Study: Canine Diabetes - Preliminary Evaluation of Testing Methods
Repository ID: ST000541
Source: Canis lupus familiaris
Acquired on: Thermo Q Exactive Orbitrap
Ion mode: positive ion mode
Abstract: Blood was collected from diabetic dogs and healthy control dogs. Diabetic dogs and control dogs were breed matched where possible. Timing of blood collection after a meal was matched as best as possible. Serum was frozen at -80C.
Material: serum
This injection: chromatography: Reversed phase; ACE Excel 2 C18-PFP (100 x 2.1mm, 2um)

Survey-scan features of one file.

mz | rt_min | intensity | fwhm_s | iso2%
584.7307 | 0.67 | 4.9e5 | 2 | -
360.8386 | 0.67 | 4.0e5 | 2 | -
712.6750 | 0.67 | 3.5e5 | 2 | -
714.6710 | 0.67 | 3.0e5 | 2 | -
770.6336 | 0.67 | 2.5e5 | 2 | -
464.7763 | 0.67 | 2.2e5 | 2 | -
710.6793 | 0.67 | 1.9e5 | 1 | -
840.6154 | 0.67 | 1.8e5 | 1 | -
518.7405 | 0.68 | 1.3e6 | 2 | -
336.8328 | 0.68 | 1.3e6 | 2 | -
462.7789 | 0.68 | 9.1e5 | 2 | -
576.6989 | 0.68 | 8.8e5 | 2 | -
520.7374 | 0.68 | 8.3e5 | 2 | -
644.6863 | 0.68 | 5.8e5 | 2 | 67
588.7249 | 0.68 | 5.2e5 | 2 | -
396.7882 | 0.68 | 3.5e5 | 2 | -
209.0896 | 0.68 | 3.3e5 | 2 | -
522.7342 | 0.68 | 2.8e5 | 2 | -
694.6119 | 0.68 | 2.7e5 | 2 | -
772.6304 | 0.68 | 2.7e5 | 2 | -
474.7588 | 0.68 | 2.5e5 | 2 | -
830.5882 | 0.68 | 2.5e5 | 1 | -
760.6049 | 0.68 | 2.4e5 | 1 | -
706.6394 | 0.68 | 1.9e5 | 1 | -
828.5910 | 0.68 | 1.8e5 | 1 | -
384.7626 | 0.68 | 1.4e6 | 2 | -
380.7685 | 0.68 | 1.3e6 | 2 | -
452.7500 | 0.68 | 1.1e6 | 2 | -
448.7560 | 0.68 | 1.1e6 | 2 | -
440.7242 | 0.68 | 9.6e5 | 2 | -
508.7116 | 0.68 | 8.9e5 | 2 | -
586.7279 | 0.68 | 8.7e5 | 2 | -
442.7212 | 0.68 | 8.6e5 | 2 | -
516.7432 | 0.68 | 8.1e5 | 2 | -
510.7089 | 0.68 | 7.6e5 | 2 | -
578.6961 | 0.68 | 7.0e5 | 2 | -
566.6700 | 0.68 | 5.6e5 | 2 | -
498.6829 | 0.68 | 5.4e5 | 2 | -
438.7272 | 0.68 | 5.3e5 | 2 | -
568.6673 | 0.68 | 4.9e5 | 2 | -
506.7148 | 0.68 | 4.5e5 | 2 | -
636.6547 | 0.68 | 4.5e5 | 2 | -
386.7595 | 0.68 | 4.2e5 | 2 | -
634.6574 | 0.68 | 4.1e5 | 2 | -
574.7018 | 0.68 | 4.1e5 | 2 | -
704.6423 | 0.68 | 3.7e5 | 1 | -
512.7058 | 0.68 | 3.5e5 | 2 | -
702.6458 | 0.68 | 3.5e5 | 2 | -
454.7469 | 0.68 | 3.5e5 | 2 | -
328.8011 | 0.68 | 3.5e5 | 2 | -
444.7182 | 0.68 | 3.4e5 | 2 | -
580.6920 | 0.68 | 3.0e5 | 2 | -
638.6508 | 0.68 | 2.7e5 | 1 | -
692.6157 | 0.68 | 2.7e5 | 1 | -
626.6256 | 0.68 | 2.6e5 | 2 | -
270.8427 | 0.68 | 2.6e5 | 2 | -
624.6280 | 0.68 | 2.6e5 | 2 | -
570.6637 | 0.68 | 2.5e5 | 2 | -
642.6893 | 0.68 | 2.5e5 | 2 | -
762.6004 | 0.68 | 2.5e5 | 1 | -
632.6607 | 0.68 | 2.3e5 | 1 | -
820.5584 | 0.68 | 2.3e5 | 1 | -
752.5710 | 0.68 | 2.3e5 | 1 | -
564.6722 | 0.68 | 2.2e5 | 2 | -
502.6767 | 0.68 | 2.2e5 | 1 | -
544.7427 | 0.68 | 1.8e5 | 2 | -
192.9981 | 0.68 | 1.8e5 | 1 | -
696.6080 | 0.68 | 1.7e5 | 2 | -
142.9002 | 0.68 | 1.2e6 | 2 | -
122.9243 | 0.68 | 5.8e5 | 2 | -
534.7145 | 0.68 | 2.5e5 | 1 | -
524.6861 | 0.68 | 2.0e5 | 1 | -
592.6725 | 0.68 | 2.0e5 | 2 | -
280.8256 | 0.69 | 1.1e6 | 2 | -
290.8544 | 0.69 | 1.0e6 | 2 | -
292.8514 | 0.69 | 7.5e5 | 2 | -
350.8098 | 0.69 | 7.3e5 | 2 | -
408.7683 | 0.69 | 6.4e5 | 2 | -
406.7713 | 0.69 | 5.3e5 | 2 | -
156.8772 | 0.69 | 5.2e5 | 2 | -
164.9088 | 0.69 | 5.2e5 | 2 | -
226.8625 | 0.69 | 5.2e5 | 3 | -
416.8001 | 0.69 | 4.7e5 | 2 | -
418.7972 | 0.69 | 4.5e5 | 2 | -
476.7561 | 0.69 | 3.2e5 | 2 | -
248.8698 | 0.69 | 2.5e5 | 2 | -
526.6839 | 0.69 | 2.2e5 | 2 | -
628.6223 | 0.69 | 1.8e5 | 1 | -
218.0419 | 0.69 | 1.2e6 | 1 | -
282.8227 | 0.69 | 1.2e6 | 2 | -
154.8800 | 0.69 | 8.0e5 | 2 | -
348.8127 | 0.69 | 7.1e5 | 2 | -
340.7811 | 0.69 | 6.5e5 | 2 | -
114.8929 | 0.69 | 6.3e5 | 2 | -
268.0272 | 0.69 | 6.2e5 | 1 | -
338.7839 | 0.69 | 5.9e5 | 2 | -
336.0141 | 0.69 | 5.0e5 | 1 | -
214.0562 | 0.69 | 4.7e5 | 2 | -
466.7269 | 0.69 | 3.6e5 | 2 | -
255.9772 | 0.69 | 2.8e5 | 1 | -
